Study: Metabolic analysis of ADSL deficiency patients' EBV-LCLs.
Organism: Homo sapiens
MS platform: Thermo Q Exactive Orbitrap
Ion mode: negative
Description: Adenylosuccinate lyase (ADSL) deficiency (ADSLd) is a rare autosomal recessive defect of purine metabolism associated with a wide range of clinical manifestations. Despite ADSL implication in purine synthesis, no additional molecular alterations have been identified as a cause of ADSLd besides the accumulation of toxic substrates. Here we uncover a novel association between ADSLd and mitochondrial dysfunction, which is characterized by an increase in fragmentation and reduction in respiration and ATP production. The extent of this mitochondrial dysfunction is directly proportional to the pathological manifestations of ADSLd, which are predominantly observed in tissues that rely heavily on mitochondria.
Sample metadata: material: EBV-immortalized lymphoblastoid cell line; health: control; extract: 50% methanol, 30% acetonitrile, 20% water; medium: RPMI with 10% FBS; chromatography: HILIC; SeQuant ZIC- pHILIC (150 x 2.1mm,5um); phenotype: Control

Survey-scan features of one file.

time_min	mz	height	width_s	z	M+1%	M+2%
10.77	146.052	1.8e6	12	-	-	-
10.79	337.063	1.1e6	15	1	15	-
10.81	121.041	1.0e6	9	-	-	-
10.83	89.025	1.4e6	30	-	-	-
10.83	204.051	1.2e6	8	1	9	-
10.83	84.009	1.1e6	8	-	-	-
10.88	94.981	1.0e7	5	-	-	-
10.88	214.049	4.3e6	11	1	5	2
10.88	194.906	1.3e6	11	-	-	-
10.94	172.958	2.7e6	8	-	-	-
10.94	87.045	1.4e6	39	-	-	-
10.96	101.061	2.5e6	25	-	-	-
11.04	154.012	2.3e6	13	1	6	-
11.04	287.050	1.6e6	10	1	11	-
11.04	84.009	1.3e6	18	-	-	-
11.04	191.020	1.0e6	8	-	-	-
11.06	132.030	1.0e8	14	1	0	1
11.06	133.034	4.4e6	14	-	-	-
11.06	115.004	1.4e6	9	1	7	-
11.09	174.041	1.4e7	10	1	6	1
11.09	88.040	2.7e6	15	1	3	-
11.11	96.970	1.1e7	10	-	-	-
11.11	154.028	1.0e6	16	-	-	-
11.11	78.959	1.0e6	6	-	-	-
11.15	244.059	1.9e7	13	1	7	1
11.15	182.059	8.4e6	14	1	6	-
11.15	93.035	3.7e6	25	-	-	-
11.15	122.985	1.3e6	14	-	-	-
11.15	152.012	1.3e6	13	-	-	-
11.17	228.065	1.1e6	14	1	4	-
11.17	114.056	9.7e5	15	-	-	-
11.19	101.061	2.5e6	61	-	-	-
11.25	169.098	1.4e6	33	1	11	-
11.25	145.062	1.2e6	13	1	5	-
11.25	84.009	1.1e6	14	1	3	-
11.27	128.035	1.1e6	21	-	-	-
11.32	341.109	2.2e6	10	1	15	3
11.36	89.025	1.3e6	18	-	-	-
11.36	102.056	1.2e6	8	-	-	-
11.38	166.015	2.5e6	10	1	8	-
11.42	100.986	2.5e6	76	-	-	-
11.44	94.981	1.2e7	13	-	-	-
11.44	172.958	5.1e6	23	-	-	-
11.46	115.077	1.8e6	58	-	-	-
11.51	117.019	1.0e7	10	1	5	1
11.51	91.022	1.9e6	13	-	-	-
11.51	87.045	1.3e6	10	-	-	-
11.53	143.108	1.1e6	10	-	-	-
11.55	323.029	2.2e6	11	1	9	-
11.57	147.030	9.8e6	10	1	6	1
11.57	129.019	1.2e6	10	1	4	-
11.57	102.056	1.1e6	8	-	-	-
11.59	143.108	1.0e6	16	-	-	-
11.61	84.009	1.1e6	16	-	-	-
11.65	179.056	3.7e7	13	1	7	1
11.65	359.120	2.0e6	11	1	16	3
11.65	91.022	1.8e6	6	-	-	-
11.65	161.046	1.1e6	15	-	-	-
11.67	145.014	1.4e7	9	1	6	1
11.67	101.025	4.2e6	9	1	5	-
11.67	89.025	1.4e6	18	-	-	-
11.67	102.056	1.2e6	20	-	-	-
11.70	93.035	3.4e6	9	-	-	-
11.72	606.075	2.1e7	10	1	19	6
11.72	302.534	2.9e6	10	2	21	-
11.72	628.058	2.3e6	10	1	18	4
11.72	210.029	1.3e6	9	1	6	-
11.76	93.035	3.5e6	14	-	-	-
11.76	87.045	1.4e6	37	-	-	-
11.82	90.971	1.0e6	10	-	-	-
11.84	94.981	1.1e7	22	-	-	-
11.84	172.958	5.0e6	14	-	-	-
11.91	347.040	1.9e6	10	1	11	-
11.93	194.906	1.7e6	20	-	-	-
11.97	140.012	5.8e6	11	1	2	1
11.97	96.970	5.8e6	4	-	-	-
11.97	333.060	1.9e6	8	1	10	2
11.97	90.971	1.0e6	10	-	-	-
11.99	115.004	1.4e6	4	-	-	-
11.99	84.009	1.1e6	5	-	-	-
12.01	191.020	1.8e6	6	-	-	-
12.03	78.959	6.0e6	5	-	-	-
12.03	96.960	2.0e6	4	-	-	-
12.05	91.022	1.9e6	37	-	-	-
12.08	143.108	1.2e6	40	-	-	-
12.10	93.035	3.5e6	18	-	-	-
12.12	426.023	9.4e6	15	1	11	3
12.14	133.014	1.4e8	11	1	5	1
12.14	115.004	1.1e7	10	1	4	1
12.14	230.991	2.0e6	13	1	3	-
12.14	84.009	1.3e6	20	-	-	-
12.14	524.000	1.2e6	13	1	13	-
12.16	136.962	9.7e5	14	-	-	-
12.18	96.970	1.7e8	13	1	0	-
12.18	78.959	1.3e7	13	-	-	-
12.18	89.025	1.8e6	10	-	-	-
12.18	118.952	1.4e6	15	-	-	-
12.18	102.056	1.2e6	42	-	-	-
12.20	414.847	1.6e6	24	-	-	-
12.22	115.077	2.0e6	17	-	-	-
12.22	512.823	1.8e6	29	1	7	7
12.22	96.966	1.2e6	11	-	-	-
12.24	390.901	3.0e6	32	-	-	-
12.24	98.974	1.7e6	23	-	-	-
12.27	128.035	1.6e6	13	1	8	-
12.29	176.936	3.0e7	28	1	0	2
12.29	292.924	2.0e7	33	1	1	3
12.29	152.986	2.8e6	10	1	4	5
12.29	101.061	2.4e6	18	-	-	-
12.29	412.883	2.0e6	34	-	-	-
12.29	196.951	1.3e6	28	-	-	-
12.29	87.045	1.3e6	11	-	-	-
12.31	194.946	7.5e7	30	-	-	-
12.31	314.906	2.5e6	30	-	-	-
12.31	334.880	2.4e6	23	-	-	-
12.31	445.054	1.7e6	10	1	13	-
12.31	96.967	1.0e6	37	-	-	-
12.33	78.959	1.2e7	6	-	-	-
12.33	174.947	7.3e6	37	-	-	-
12.33	254.914	6.2e6	21	-	-	-
12.33	216.929	4.4e6	33	-	-	-
12.33	236.903	1.0e6	21	-	-	-
12.33	158.925	9.4e5	27	-	-	-
12.35	128.035	1.8e6	20	1	8	-
12.35	136.962	1.0e6	38	-	-	-
12.39	168.991	4.0e6	11	1	2	-
12.39	89.025	1.3e6	8	-	-	-
12.39	266.968	1.1e6	11	-	-	-
12.41	78.959	1.1e7	11	-	-	-
12.41	91.022	1.9e6	16	-	-	-
12.41	96.961	1.7e6	10	-	-	-
12.43	118.952	1.3e6	34	-	-	-
12.43	87.045	1.3e6	9	-	-	-
12.46	115.077	1.8e6	11	-	-	-
12.52	96.970	1.2e8	9	-	-	-
12.52	565.049	1.2e7	10	1	17	5
12.52	168.981	3.6e6	10	1	4	5
12.56	96.961	2.6e6	13	-	-	-
12.56	143.108	1.1e6	11	-	-	-
12.58	101.061	2.4e6	342	-	-	-
12.58	115.077	1.7e6	9	-	-	-
12.64	78.959	5.9e6	15	-	-	-
12.64	93.035	3.6e6	33	-	-	-
12.64	102.056	9.5e5	18	-	-	-
12.66	96.961	3.5e6	6	-	-	-
12.66	128.035	1.1e6	40	-	-	-
12.66	362.051	1.0e6	10	1	13	-
12.68	115.077	1.8e6	318	-	-	-
12.75	168.981	3.9e6	9	1	4	4
12.75	194.937	1.7e6	39	-	-	-
12.79	96.970	5.0e7	9	-	-	-
12.81	143.108	1.1e6	16	-	-	-
12.83	94.981	5.3e6	33	-	-	-
12.83	84.009	1.3e6	14	-	-	-
12.85	196.895	7.8e6	31	-	-	-
12.85	402.996	3.3e6	14	1	10	3
12.87	78.959	3.0e6	20	-	-	-
12.87	87.045	1.3e6	29	-	-	-
12.89	200.986	2.6e6	40	-	-	-
12.89	184.958	1.1e6	10	-	-	-
12.92	96.970	3.5e7	21	-	-	-
12.94	184.986	2.0e6	11	1	4	-
12.96	96.960	3.2e6	10	-	-	-
13.04	93.035	3.3e6	6	-	-	-
13.04	91.022	1.8e6	9	-	-	-
13.08	138.971	7.2e6	9	1	2	5
13.08	94.981	6.2e6	27	-	-	-
13.08	505.989	5.8e6	19	1	13	4
13.13	88.988	1.9e6	8	1	3	-
13.13	91.022	1.8e6	6	-	-	-
13.15	90.971	1.3e6	29	-	-	-
13.17	116.929	1.7e6	5	-	-	-
13.17	87.045	1.3e6	32	-	-	-
13.19	611.146	1.2e6	10	1	24	11
13.19	305.069	1.1e6	10	2	23	-
13.21	93.035	3.3e6	15	-	-	-
13.25	96.960	5.9e6	8	-	-	-
13.27	173.009	1.2e7	9	1	7	1
13.27	129.019	4.6e6	9	1	5	-
13.30	89.025	1.2e6	6	1	5	-
13.30	111.009	1.1e6	6	1	8	-
13.32	154.966	9.4e5	14	-	-	-
13.34	91.022	1.8e6	18	-	-	-
13.34	143.108	1.1e6	57	-	-	-
13.38	89.025	1.2e6	9	-	-	-
13.40	96.970	2.6e7	18	-	-	-
13.40	196.895	7.2e6	5	-	-	-
13.40	78.959	2.1e6	16	-	-	-
13.42	84.009	1.2e6	15	-	-	-
13.49	94.981	5.6e6	11	-	-	-
13.51	90.971	1.3e6	24	-	-	-
13.55	89.025	1.1e6	10	-	-	-
13.57	87.045	1.3e6	8	-	-	-
13.66	93.035	3.2e6	6	-	-	-
13.66	90.971	1.3e6	9	-	-	-
13.68	191.020	1.5e7	26	1	7	2
13.70	91.022	1.8e6	23	-	-	-
13.70	87.045	1.2e6	13	-	-	-
13.74	94.981	5.8e6	14	-	-	-
13.78	482.962	1.2e6	22	1	11	4
13.87	96.970	1.0e7	27	-	-	-
13.87	94.981	5.9e6	5	-	-	-
13.87	87.045	1.3e6	14	-	-	-
13.87	272.884	9.6e5	8	-	-	-
13.98	94.981	5.8e6	9	1	1	-
13.98	84.009	1.1e6	10	-	-	-
14.06	91.022	1.7e6	82	-	-	-
14.08	90.971	1.5e6	26	-	-	-
14.08	84.009	1.0e6	12	-	-	-
14.15	94.981	6.2e6	21	-	-	-
14.17	116.929	6.0e6	5	-	-	-
14.19	87.045	1.2e6	12	-	-	-
14.23	143.108	9.9e5	17	-	-	-
14.25	93.035	3.2e6	19	-	-	-
14.27	96.970	6.0e6	8	-	-	-
14.38	87.045	1.1e6	10	-	-	-
14.47	89.025	1.1e6	26	-	-	-
14.51	84.009	1.0e6	18	-	-	-
14.59	94.981	6.4e6	11	-	-	-
14.59	84.009	1.0e6	17	-	-	-
14.64	87.045	1.2e6	8	-	-	-
14.70	96.970	4.8e6	18	-	-	-
14.72	87.045	1.2e6	9	-	-	-
14.74	194.906	7.0e6	28	-	-	-
14.74	195.906	1.1e6	22	1	10	-
14.83	143.108	9.4e5	6	-	-	-
14.85	90.971	1.6e6	55	-	-	-
14.87	89.025	1.1e6	9	-	-	-
14.87	84.009	9.8e5	9	-	-	-
14.94	93.035	3.0e6	28	-	-	-
14.94	87.045	1.2e6	22	-	-	-
14.96	94.981	6.2e6	22	-	-	-
14.96	96.970	4.4e6	10	-	-	-
15.00	89.025	1.0e6	4	-	-	-
15.06	89.025	1.1e6	66	-	-	-
15.15	143.108	1.0e6	23	-	-	-
15.27	116.929	8.1e6	5	-	-	-
15.27	100.986	3.7e6	252	-	-	-
15.27	123.946	2.3e6	5	-	-	-
15.27	90.971	2.1e6	18	-	-	-
15.27	84.009	1.1e6	14	-	-	-
15.27	143.916	1.0e6	5	-	-	-
15.27	117.929	9.7e5	5	1	8	-
15.38	84.009	1.0e6	15	-	-	-
15.44	90.971	1.7e6	13	-	-	-
15.47	91.022	1.6e6	81	-	-	-
15.47	87.045	1.1e6	13	-	-	-
15.70	84.009	9.5e5	18	-	-	-
15.74	96.970	3.2e6	14	-	-	-
15.76	93.035	3.0e6	28	-	-	-
15.76	172.958	1.4e6	226	-	-	-
15.80	173.104	3.9e6	14	1	7	-
15.80	87.045	1.2e6	25	-	-	-
15.83	94.981	6.1e6	15	-	-	-
15.89	96.970	3.1e6	10	-	-	-
15.89	90.971	1.8e6	27	-	-	-
15.89	84.009	1.0e6	22	-	-	-
16.27	87.045	1.2e6	23	-	-	-
16.38	89.025	1.1e6	63	-	-	-
16.40	87.045	1.1e6	9	-	-	-
16.42	94.981	5.7e6	10	-	-	-
16.46	84.009	1.0e6	79	-	-	-
16.57	93.035	2.9e6	31	-	-	-
16.57	87.045	1.1e6	6	-	-	-
16.63	94.981	5.6e6	9	-	-	-
16.65	90.971	2.0e6	55	-	-	-
16.68	93.035	2.9e6	6	-	-	-
16.74	143.108	9.4e5	22	-	-	-
16.76	100.986	3.4e6	10	-	-	-
16.87	100.986	3.5e6	8	-	-	-
16.87	93.035	2.9e6	6	-	-	-
16.91	94.981	5.6e6	12	-	-	-
16.93	87.045	1.1e6	13	-	-	-
16.97	93.035	3.0e6	6	-	-	-
17.06	194.906	5.5e6	5	-	-	-
17.06	116.929	4.5e6	5	-	-	-
17.06	143.916	1.1e6	5	-	-	-
17.06	89.025	9.5e5	8	-	-	-
17.12	94.981	5.7e6	18	-	-	-
17.19	100.986	4.1e6	18	-	-	-
17.29	87.045	1.1e6	10	-	-	-
17.42	87.045	1.1e6	8	-	-	-
17.44	93.035	2.9e6	11	-	-	-
17.44	90.971	2.1e6	59	-	-	-
17.51	94.981	5.5e6	34	-	-	-
17.57	91.022	1.7e6	31	-	-	-
17.70	100.986	6.3e6	28	-	-	-
17.72	87.045	1.1e6	17	-	-	-
17.82	93.035	3.0e6	24	-	-	-
17.84	89.025	1.1e6	50	-	-	-
17.87	80.012	2.4e6	8	-	-	-
17.93	156.943	1.0e6	42	-	-	-
17.95	80.012	4.3e6	5	-	-	-
17.97	96.988	2.0e6	5	-	-	-
17.97	84.009	9.7e5	53	-	-	-
17.99	94.981	3.7e6	10	-	-	-
18.01	101.061	2.0e6	16	-	-	-
18.03	80.012	5.8e6	5	-	-	-
18.03	115.077	1.5e6	18	-	-	-
18.09	100.986	6.1e7	16	1	1	1
18.09	184.968	2.9e7	20	1	2	2
18.09	188.939	2.6e7	18	1	2	1
18.09	334.897	2.5e7	14	1	4	2
18.09	400.868	2.4e7	13	1	5	2
18.09	294.904	2.3e7	15	1	4	2
18.09	166.957	2.2e7	19	1	3	1
18.09	122.968	1.8e7	19	1	1	1
18.09	144.975	1.5e7	24	1	2	-
18.09	206.950	1.3e7	18	-	-	-
18.09	140.978	9.0e6	20	-	-	-
18.09	312.915	8.4e6	15	1	4	2
18.09	440.861	7.2e6	13	1	5	3
18.09	272.922	6.7e6	16	1	5	2
18.09	80.012	6.6e6	5	-	-	-
18.09	347.886	6.6e6	13	1	5	-
18.09	506.833	5.6e6	13	1	8	3
18.09	484.851	2.8e6	13	1	9	6
18.09	93.035	2.7e6	4	-	-	-
18.09	96.988	2.6e6	9	-	-	-
18.09	546.826	2.3e6	13	1	9	6
18.09	202.953	1.9e6	16	-	-	-
18.09	824.728	1.6e6	11	1	11	9
18.09	84.991	1.0e6	21	-	-	-
18.12	162.960	7.4e7	18	-	-	-
18.12	228.932	5.7e7	16	1	3	2
18.12	268.925	1.1e7	15	1	2	2
18.12	367.883	4.9e6	11	1	5	-
18.12	612.798	4.2e6	13	1	9	4
18.12	378.887	1.9e6	15	1	6	-
18.12	190.955	1.8e6	18	-	-	-
18.12	256.927	1.3e6	16	-	-	-
18.12	246.943	1.1e6	16	-	-	-
18.12	440.886	9.5e5	15	-	-	-
18.14	356.905	1.7e6	14	1	8	-
18.18	355.873	9.4e5	10	-	-	-
18.20	80.012	6.2e6	10	1	3	-
18.20	416.843	3.5e6	10	1	6	6
18.20	522.807	1.1e6	11	-	-	-
18.22	100.986	5.4e7	10	-	-	-
18.22	350.871	3.6e6	11	1	3	7
18.22	94.981	3.4e6	9	-	-	-
18.22	456.835	1.3e6	10	-	-	-
18.24	310.878	6.1e6	10	1	3	7
18.26	204.913	1.2e7	13	1	3	7
18.26	244.906	9.5e6	11	1	2	8
18.26	91.022	1.7e6	23	-	-	-
18.26	288.896	1.6e6	10	1	6	9
18.26	432.816	1.3e6	9	-	-	-
18.29	178.934	6.9e6	13	1	1	7
18.29	326.852	2.6e6	10	1	3	12
18.29	366.844	1.4e6	9	-	-	-
18.31	101.061	2.0e6	9	-	-	-
18.31	96.970	1.2e6	4	-	-	-
18.31	156.952	1.1e6	18	-	-	-
18.33	182.931	6.9e6	18	1	3	7
18.33	200.942	4.5e6	18	1	3	8
18.33	138.942	4.3e6	16	1	2	7
18.33	260.880	4.3e6	13	1	4	14
18.33	304.870	1.2e6	13	-	-	-
18.37	342.826	1.4e6	13	1	4	25
18.39	220.887	1.0e7	14	1	2	14
18.39	276.854	2.4e6	11	1	3	19
18.39	194.908	1.2e6	14	-	-	-
18.41	160.949	1.4e7	17	1	3	7
18.41	139.976	1.0e7	17	-	-	-
18.41	72.970	3.1e6	17	-	-	-
18.41	154.916	2.1e6	11	-	-	-
18.41	320.844	1.8e6	11	1	3	23
18.41	216.916	1.6e6	13	-	-	-
18.41	336.818	1.2e6	10	-	-	-
18.41	90.971	1.2e6	8	-	-	-
18.41	260.906	1.0e6	14	1	3	18
18.43	116.960	2.5e7	17	1	1	8
18.43	95.986	7.1e6	15	1	2	8
18.43	236.861	6.3e6	10	1	2	21
18.43	198.905	6.2e6	11	1	3	14
18.50	96.970	1.2e6	14	-	-	-
18.54	94.981	4.5e6	18	-	-	-
18.54	87.045	1.2e6	31	-	-	-
18.54	118.958	1.2e6	6	-	-	-
18.58	93.035	3.1e6	52	-	-	-
18.58	91.022	1.8e6	41	-	-	-
18.62	94.981	4.7e6	10	-	-	-
18.77	90.971	2.2e6	27	-	-	-
18.77	96.970	1.5e6	173	-	-	-
18.79	100.986	8.3e6	24	-	-	-
18.79	94.993	9.3e5	14	-	-	-
18.84	94.981	4.7e6	8	-	-	-
18.90	94.981	4.9e6	8	-	-	-
18.96	89.025	1.1e6	82	-	-	-
19.05	91.022	1.7e6	11	-	-	-
19.09	94.993	9.4e5	23	-	-	-
19.15	100.986	5.5e6	8	-	-	-
19.18	90.971	2.1e6	14	-	-	-
19.18	87.045	1.2e6	24	-	-	-
19.30	94.981	4.9e6	8	-	-	-
19.32	93.035	2.9e6	25	-	-	-
19.35	91.022	1.6e6	37	-	-	-
19.43	100.986	4.8e6	14	-	-	-
19.43	93.035	2.6e6	9	-	-	-
